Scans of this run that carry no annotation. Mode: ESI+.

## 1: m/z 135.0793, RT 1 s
93.0453|100%
94.0531|77%
135.0792|62%
84.0325|13%
83.0247|4%
107.0495|2%

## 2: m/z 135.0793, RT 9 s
93.0453|100%
94.0531|81%
135.0792|64%
84.0325|13%
83.0246|4%
107.0495|2%

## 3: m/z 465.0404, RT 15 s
381.0789|100%
122.9244|21%
419.0345|13%
136.9402|9%
166.9511|7%
148.9408|3%
343.6640|3%
339.2942|3%
67.9250|3%
180.1340|3%
57.0175|2%
57.0685|2%

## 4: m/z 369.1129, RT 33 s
369.1134|100%
222.0439|72%
240.0542|64%
56.9658|61%
178.0547|36%
196.0645|30%
176.0383|13%
177.0543|12%
202.0618|7%
178.0675|6%
277.1432|6%
53.0814|5%
51.9642|5%
61.9279|5%

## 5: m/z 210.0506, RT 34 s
210.0504|100%
164.1070|60%
129.0184|11%
125.0597|6%
147.0292|6%
185.8073|5%
190.8860|5%
121.0653|5%

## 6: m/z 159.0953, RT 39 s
159.0949|100%
55.9353|56%
146.9612|37%
153.9557|26%
128.9508|25%
72.9379|13%
125.9611|11%
135.9453|10%
90.9482|9%
131.0638|7%
114.9716|6%
88.9691|6%
108.9585|4%
107.9507|3%

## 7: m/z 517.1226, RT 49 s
471.1164|100%
357.0847|44%
237.0258|36%
339.0747|35%
163.0387|18%
219.0176|12%
213.0433|6%
255.0531|6%
98.9759|6%
456.6794|6%
230.9846|5%
208.0917|5%
512.0029|5%
146.9965|5%

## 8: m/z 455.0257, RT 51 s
163.0388|100%
409.0203|27%
252.9790|20%
145.0281|12%
135.0442|11%
234.9684|9%
330.9897|6%
455.0260|6%
164.0420|5%
117.0338|3%
302.9944|3%
276.9785|3%
391.0090|3%
326.9937|2%

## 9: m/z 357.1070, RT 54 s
163.0388|100%
165.0439|58%
164.0421|49%
135.0440|12%
145.0284|10%
136.0474|5%
146.0320|4%
147.0340|4%
117.0336|4%
89.0390|4%
137.0491|3%

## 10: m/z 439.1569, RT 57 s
439.1567|100%
163.0390|37%
429.0704|36%
273.0277|26%
255.0175|21%
237.0060|14%
411.0580|13%
189.0072|9%
56.9655|7%
145.0271|6%
393.0486|5%
170.9959|4%
135.0437|4%
143.0019|4%

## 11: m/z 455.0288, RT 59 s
163.0387|100%
377.9811|29%
145.0286|13%
395.9920|11%
349.9871|11%
432.0120|10%
135.0441|9%
252.9787|9%
117.0335|4%
234.9682|4%
409.0200|4%
414.0001|3%
91.9629|3%
321.9901|2%

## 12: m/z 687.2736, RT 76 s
687.2745|100%
327.1310|15%
329.1476|13%
185.0423|8%
477.2009|7%
328.1410|6%
205.0473|4%
185.7880|4%
248.0744|3%
500.3382|3%

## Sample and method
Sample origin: Solanum tuberosum
Mass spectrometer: Orbitrap
Study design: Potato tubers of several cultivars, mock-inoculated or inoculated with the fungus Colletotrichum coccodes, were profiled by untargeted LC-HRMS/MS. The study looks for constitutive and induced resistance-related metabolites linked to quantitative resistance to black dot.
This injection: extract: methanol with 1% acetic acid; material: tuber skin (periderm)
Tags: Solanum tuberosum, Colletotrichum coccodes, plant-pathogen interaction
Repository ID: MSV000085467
